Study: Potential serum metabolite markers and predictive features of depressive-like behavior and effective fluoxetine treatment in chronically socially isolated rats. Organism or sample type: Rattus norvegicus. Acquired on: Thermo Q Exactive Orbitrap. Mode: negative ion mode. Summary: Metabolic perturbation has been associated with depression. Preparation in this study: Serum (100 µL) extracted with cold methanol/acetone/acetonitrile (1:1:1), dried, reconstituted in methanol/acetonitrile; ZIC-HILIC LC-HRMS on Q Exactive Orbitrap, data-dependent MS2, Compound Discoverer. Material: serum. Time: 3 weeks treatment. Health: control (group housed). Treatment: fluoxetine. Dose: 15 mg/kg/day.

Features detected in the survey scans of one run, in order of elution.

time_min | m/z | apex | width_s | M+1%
15.83 | 98.9568 | 1.2e5 | 17 | -
15.83 | 141.8691 | 1.0e5 | 13 | -
15.83 | 161.8767 | 9.6e4 | 13 | -
15.83 | 216.9097 | 7.1e4 | 10 | -
15.83 | 214.8806 | 6.8e4 | 17 | -
15.83 | 158.8476 | 6.7e4 | 13 | -
15.83 | 164.9483 | 6.2e4 | 17 | -
15.83 | 143.8662 | 6.2e4 | 17 | -
15.83 | 191.8559 | 5.0e4 | 13 | -
15.83 | 183.8490 | 4.9e4 | 13 | -
15.83 | 194.9283 | 4.8e4 | 10 | -
15.83 | 166.8340 | 4.6e4 | 13 | -
15.83 | 170.8341 | 3.4e4 | 13 | -
15.83 | 185.8460 | 2.9e4 | 13 | -
15.83 | 196.8854 | 2.9e4 | 17 | -
15.83 | 164.9358 | 2.5e4 | 17 | -
15.83 | 98.9652 | 2.3e4 | 17 | -
15.83 | 152.8961 | 2.1e4 | 17 | -
15.83 | 168.8371 | 2.1e4 | 17 | -
15.83 | 208.9742 | 2.0e4 | 17 | -
15.83 | 230.1148 | 1.8e4 | 17 | -
15.83 | 97.9604 | 1.8e4 | 17 | -
15.83 | 172.8310 | 1.7e4 | 17 | -
15.83 | 264.8721 | 1.6e4 | 13 | -
15.83 | 154.9198 | 1.3e4 | 17 | -
15.83 | 125.8744 | 1.2e4 | 20 | -
15.83 | 303.2328 | 9.7e3 | 49 | -
15.83 | 207.9191 | 9.1e3 | 36 | -
15.89 | 91.0293 | 2.5e5 | 59 | -
15.89 | 231.9319 | 1.8e5 | 59 | -
15.89 | 203.1044 | 6.0e4 | 13 | -
15.89 | 336.8587 | 2.8e4 | 33 | -
15.89 | 186.9303 | 2.6e4 | 20 | -
15.89 | 241.9163 | 1.7e4 | 23 | -
15.89 | 197.8905 | 1.7e4 | 33 | -
15.89 | 181.9384 | 1.7e4 | 17 | -
15.89 | 254.9169 | 1.6e4 | 17 | -
15.89 | 232.9225 | 1.3e4 | 17 | -
15.89 | 77.0155 | 1.1e4 | 13 | -
15.89 | 265.1477 | 9.5e3 | 92 | -
15.89 | 127.0046 | 9.2e3 | 30 | -
15.89 | 157.0879 | 8.5e3 | 122 | -
15.95 | 126.9372 | 4.2e5 | 36 | -
15.95 | 187.1207 | 2.4e5 | 23 | 7
15.95 | 274.1408 | 2.4e5 | 13 | 11
15.95 | 86.0002 | 1.8e5 | 29 | -
15.95 | 135.9721 | 3.1e4 | 145 | -
15.95 | 296.1226 | 2.7e4 | 13 | -
15.95 | 89.0421 | 2.0e4 | 69 | -
15.95 | 255.1075 | 1.3e4 | 20 | -
15.95 | 218.9827 | 1.2e4 | 46 | -
15.95 | 342.9571 | 1.1e4 | 109 | -
15.95 | 130.9587 | 9.8e3 | 20 | -
15.95 | 63.9925 | 9.8e3 | 132 | -
16.00 | 103.0411 | 4.7e5 | 171 | -
16.00 | 75.0090 | 3.6e5 | 30 | -
16.00 | 129.0570 | 3.5e5 | 59 | -
16.05 | 100.0049 | 2.2e4 | 225 | -
16.05 | 89.0076 | 1.3e4 | 23 | -
16.05 | 147.9428 | 9.1e3 | 155 | -
16.05 | 125.0369 | 8.7e3 | 43 | -
16.11 | 135.0311 | 1.8e5 | 26 | -
16.11 | 136.0526 | 6.9e4 | 10 | -
16.11 | 154.1130 | 2.1e4 | 13 | -
16.11 | 136.0415 | 1.6e4 | 244 | -
16.11 | 252.0297 | 1.5e4 | 13 | -
16.11 | 132.0759 | 1.0e4 | 261 | -
16.11 | 141.0569 | 1.0e4 | 59 | -
16.11 | 196.0550 | 9.1e3 | 43 | -
16.11 | 163.0411 | 8.5e3 | 56 | -
16.11 | 122.0342 | 7.9e3 | 33 | -
16.16 | 162.0711 | 4.6e5 | 13 | -
16.16 | 155.0604 | 4.5e5 | 13 | 4
16.16 | 318.1427 | 4.1e5 | 13 | -
16.16 | 331.1135 | 3.9e5 | 13 | 13
16.16 | 222.0500 | 3.1e5 | 16 | 6
16.16 | 340.1246 | 2.3e5 | 13 | -
16.16 | 217.0581 | 1.9e5 | 20 | 7
16.16 | 162.0773 | 1.9e5 | 13 | -
16.16 | 137.0368 | 1.7e5 | 13 | 11
16.16 | 133.0154 | 1.4e5 | 13 | -
16.16 | 118.0424 | 1.2e5 | 13 | -
16.16 | 253.9870 | 1.2e5 | 16 | -
16.16 | 147.0311 | 9.2e4 | 16 | -
16.16 | 145.0516 | 8.2e4 | 26 | -
16.16 | 231.0611 | 8.1e4 | 16 | -
16.16 | 93.0466 | 7.8e4 | 13 | -
16.16 | 100.0577 | 6.5e4 | 13 | -
16.16 | 274.0114 | 6.2e4 | 20 | -
16.16 | 190.0396 | 5.9e4 | 20 | -
16.16 | 226.0698 | 5.1e4 | 16 | -
16.16 | 108.0579 | 4.8e4 | 13 | -
16.16 | 363.0507 | 4.6e4 | 13 | -
16.16 | 399.1007 | 4.0e4 | 13 | -
16.16 | 165.0786 | 3.9e4 | 13 | -
16.16 | 294.9901 | 3.7e4 | 13 | -
16.16 | 72.9932 | 3.5e4 | 260 | -
16.16 | 282.0053 | 3.5e4 | 16 | -
16.16 | 109.0420 | 3.4e4 | 20 | -
16.16 | 262.9980 | 3.0e4 | 16 | -
